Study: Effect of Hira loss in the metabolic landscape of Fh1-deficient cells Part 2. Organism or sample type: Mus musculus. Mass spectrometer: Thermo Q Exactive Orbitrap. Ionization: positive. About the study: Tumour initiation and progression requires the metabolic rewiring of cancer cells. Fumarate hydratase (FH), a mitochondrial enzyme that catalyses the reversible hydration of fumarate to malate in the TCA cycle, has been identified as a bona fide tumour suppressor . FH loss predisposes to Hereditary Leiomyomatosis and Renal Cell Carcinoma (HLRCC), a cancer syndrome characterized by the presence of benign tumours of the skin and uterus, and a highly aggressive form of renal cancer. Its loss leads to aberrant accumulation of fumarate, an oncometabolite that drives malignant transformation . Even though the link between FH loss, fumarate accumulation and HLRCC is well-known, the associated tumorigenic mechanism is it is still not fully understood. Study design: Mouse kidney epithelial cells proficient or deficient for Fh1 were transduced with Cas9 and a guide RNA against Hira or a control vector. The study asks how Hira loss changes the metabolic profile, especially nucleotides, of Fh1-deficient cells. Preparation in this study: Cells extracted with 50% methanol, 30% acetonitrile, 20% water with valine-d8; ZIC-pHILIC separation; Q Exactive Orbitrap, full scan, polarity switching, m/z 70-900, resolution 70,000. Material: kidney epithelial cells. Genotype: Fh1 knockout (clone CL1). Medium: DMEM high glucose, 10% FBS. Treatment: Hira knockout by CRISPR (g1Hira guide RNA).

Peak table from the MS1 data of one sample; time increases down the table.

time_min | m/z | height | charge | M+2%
15.26 | 212.118 | 3.3e5 | - | -
15.26 | 399.144 | 3.1e5 | - | -
15.26 | 831.030 | 2.6e5 | - | -
15.26 | 212.078 | 2.6e5 | - | -
15.26 | 617.822 | 1.9e5 | - | -
15.28 | 169.095 | 1.3e6 | 1 | -
15.28 | 84.081 | 7.5e5 | - | -
15.28 | 212.106 | 6.9e5 | - | -
15.28 | 88.076 | 5.9e5 | - | -
15.28 | 148.110 | 4.4e5 | - | -
15.28 | 191.077 | 4.2e5 | - | -
15.28 | 212.011 | 2.5e5 | - | -
15.28 | 706.225 | 1.7e5 | - | -
15.28 | 112.112 | 1.6e5 | - | -
15.28 | 405.172 | 1.4e5 | - | -
15.31 | 212.103 | 5.1e5 | - | -
15.31 | 188.176 | 3.5e5 | - | -
15.31 | 128.071 | 3.3e5 | - | -
15.31 | 289.053 | 2.8e5 | - | -
15.31 | 212.063 | 2.8e5 | - | -
15.31 | 212.081 | 2.8e5 | - | -
15.31 | 763.324 | 1.8e5 | - | -
15.33 | 98.984 | 7.2e5 | - | -
15.33 | 793.597 | 1.7e5 | - | -
15.33 | 208.162 | 1.6e5 | - | -
15.33 | 212.130 | 1.6e5 | - | -
15.35 | 445.165 | 2.9e5 | - | -
15.35 | 714.643 | 2.5e5 | - | -
15.35 | 709.087 | 2.0e5 | - | -
15.35 | 830.779 | 1.6e5 | - | -
15.41 | 708.945 | 2.5e5 | - | -
15.43 | 212.118 | 2.7e5 | - | -
15.43 | 95.060 | 2.0e5 | - | -
15.45 | 425.214 | 1.3e5 | - | -
15.47 | 252.163 | 1.1e6 | 2 | -
15.47 | 98.984 | 8.0e5 | - | -
15.47 | 244.140 | 1.7e5 | - | -
15.50 | 305.159 | 1.6e5 | - | -
15.52 | 224.186 | 2.9e5 | - | -
15.58 | 347.170 | 3.3e5 | - | -
